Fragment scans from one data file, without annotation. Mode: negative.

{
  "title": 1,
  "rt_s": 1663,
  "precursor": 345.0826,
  "peak_mz": [137.0905,299.0678],
  "RelativeIntensity": [4,100]
}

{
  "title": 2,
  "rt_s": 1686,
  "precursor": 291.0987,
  "peak_mz": [108.9840,118.9615,127.0430,141.0273,162.9911,167.0491,178.1067,180.0908,185.1136,247.1670,273.0066],
  "RelativeIntensity": [5,15,55,5,4,23,1,2,14,100,13]
}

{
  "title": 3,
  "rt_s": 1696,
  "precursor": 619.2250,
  "peak_mz": [291.1496,309.1282],
  "RelativeIntensity": [12,100]
}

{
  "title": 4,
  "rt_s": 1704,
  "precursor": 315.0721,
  "peak_mz": [107.9737,109.0328,121.0666,122.9726,150.9430,151.9969,153.0176,163.0361,164.9639,177.0194,178.9525,180.9596,194.9285,206.9980,219.0551,225.0779,237.0917],
  "RelativeIntensity": [6,9,3,2,7,46,100,12,14,1,2,4,3,5,1,9,2]
}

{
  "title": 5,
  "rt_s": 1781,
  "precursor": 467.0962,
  "peak_mz": [431.2690,449.3091],
  "RelativeIntensity": [100,3]
}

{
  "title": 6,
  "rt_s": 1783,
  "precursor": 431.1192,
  "peak_mz": [136.9187,161.0610,179.0253,191.0480,269.1456,281.0743,293.0691,299.0887,311.1256,387.2081],
  "RelativeIntensity": [100,2,5,2,2,2,5,22,4,2]
}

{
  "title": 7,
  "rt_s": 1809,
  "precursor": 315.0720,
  "peak_mz": [107.9923,109.0426,152.0994,153.0133,153.8640,163.0095,165.0465,176.9362,179.0874,181.0621,195.0346,219.1247,225.0781,269.0121,271.0585,297.1308,297.9452],
  "RelativeIntensity": [4,6,16,100,1,4,5,2,1,2,3,2,3,1,1,2,2]
}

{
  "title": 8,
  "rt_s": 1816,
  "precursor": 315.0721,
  "peak_mz": [107.9755,109.0296,120.9101,151.1834,151.9989,153.0266,154.0275,162.9940,165.0200,180.7995,193.1381,195.0392,207.0583,225.0979,270.9181],
  "RelativeIntensity": [3,6,2,6,18,100,2,4,4,2,2,6,1,5,1]
}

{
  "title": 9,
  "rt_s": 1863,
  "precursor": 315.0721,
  "peak_mz": [108.0704,109.0259,151.0782,152.0424,153.0174,153.9725,163.0042,164.9505,178.8880,195.0997,225.1948,242.9359,268.8600],
  "RelativeIntensity": [2,5,3,10,100,2,2,3,1,1,2,1,1]
}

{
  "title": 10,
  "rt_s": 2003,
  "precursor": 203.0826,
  "peak_mz": [73.9119,115.9800,142.1065,158.9966,173.0894,186.0019],
  "RelativeIntensity": [1,32,14,100,2,12]
}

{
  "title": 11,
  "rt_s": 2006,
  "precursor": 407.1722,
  "peak_mz": [158.9986,203.0779,361.1457],
  "RelativeIntensity": [2,100,2]
}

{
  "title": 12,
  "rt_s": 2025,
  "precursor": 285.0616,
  "peak_mz": [107.9632,108.9929,150.9906,151.9227,152.9438,162.9874,165.0308,178.8670,193.1752,194.9823,207.0894,225.0294,267.0036],
  "RelativeIntensity": [3,6,4,24,100,4,4,4,1,3,2,4,2]
}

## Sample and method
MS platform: LTQ-FT
